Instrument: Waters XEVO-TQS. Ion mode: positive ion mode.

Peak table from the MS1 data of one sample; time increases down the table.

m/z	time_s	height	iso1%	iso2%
335.143	941	7.4e6	-	-
325.990	941	7.4e6	-	-
334.951	941	7.0e6	-	-
362.601	941	6.8e6	-	-
317.925	941	6.5e6	-	-
317.797	941	6.4e6	-	-
335.399	941	6.3e6	-	-
325.862	941	6.3e6	-	-
335.271	941	6.2e6	-	-
317.989	941	5.8e6	-	-
326.566	941	5.5e6	-	-
335.463	941	5.0e6	-	-
364.073	944	6.3e6	-	-
268.001	944	5.2e6	-	-
363.945	944	5.1e6	-	-
267.745	944	4.8e6	-	-
268.065	947	7.1e6	-	-
267.937	947	6.4e6	-	-
268.129	947	6.1e6	-	-
267.809	947	5.6e6	-	-
268.193	947	5.0e6	-	-
267.681	947	4.6e6	-	-
250.592	947	4.2e6	-	-
721.670	952	7.7e6	-	-
422.318	952	6.0e6	-	-
267.873	952	5.6e6	-	-
120.022	952	3.9e6	-	-
264.993	952	3.7e6	-	-
350.824	955	4.0e6	-	-
166.937	958	5.3e6	-	-
250.464	958	4.6e6	-	-
166.681	958	4.5e6	-	-
251.040	958	4.4e6	-	-
421.486	958	4.3e6	-	-
486.195	958	3.9e6	-	-
423.086	958	3.4e6	-	-
367.913	958	3.3e6	-	-
351.208	958	3.0e6	-	-
180.826	961	7.5e6	-	-
166.617	961	6.3e6	-	-
226.014	961	5.4e6	-	-
486.259	961	4.4e6	-	-
269.730	961	4.2e6	-	-
486.067	961	3.4e6	-	-
146.776	961	3.1e6	-	-
180.954	964	6.4e6	-	-
394.540	964	3.8e6	-	-
167.257	964	2.8e6	-	-
226.142	964	2.8e6	-	-
336.743	964	2.6e6	-	-
162.009	967	7.5e6	-	-
514.485	967	6.3e6	-	-
514.037	967	6.2e6	-	-
164.057	967	5.8e6	-	-
514.293	967	5.6e6	-	-
513.909	967	5.1e6	-	-
120.086	967	4.7e6	-	-
252.576	967	4.1e6	-	-
367.849	967	3.8e6	-	-
513.781	967	3.5e6	-	-
434.991	967	3.1e6	-	-
514.165	971	6.5e6	-	-
514.101	971	6.2e6	-	-
180.698	971	5.8e6	-	-
514.421	971	5.8e6	-	-
250.784	971	5.4e6	-	-
119.830	971	4.3e6	-	-
368.233	971	3.7e6	-	-
368.362	971	3.7e6	-	-
367.977	971	3.5e6	-	-
147.096	971	3.4e6	-	-
180.890	974	7.2e6	-	-
513.973	974	5.2e6	-	-
513.845	974	4.5e6	-	-
163.737	974	4.5e6	-	-
514.613	974	4.2e6	-	-
514.549	974	4.0e6	-	-
253.088	974	4.0e6	-	-
267.489	974	3.8e6	-	-
422.446	974	3.6e6	-	-
368.041	974	3.4e6	-	-
514.933	974	3.0e6	-	-
161.881	977	6.8e6	-	-
252.896	977	4.4e6	-	-
368.169	977	4.4e6	-	-
163.609	977	4.1e6	-	-
146.840	977	3.6e6	-	-
250.528	977	3.6e6	-	-
233.951	977	3.2e6	-	-
144.472	977	3.1e6	-	-
161.817	980	7.4e6	-	-
162.137	980	6.9e6	-	-
368.297	980	4.4e6	-	-
180.506	980	4.2e6	-	-
119.766	980	4.0e6	-	-
368.105	980	3.7e6	-	-
422.574	980	3.5e6	-	-
350.632	980	2.6e6	-	-
161.625	983	5.9e6	-	-
280.995	983	3.6e6	-	-
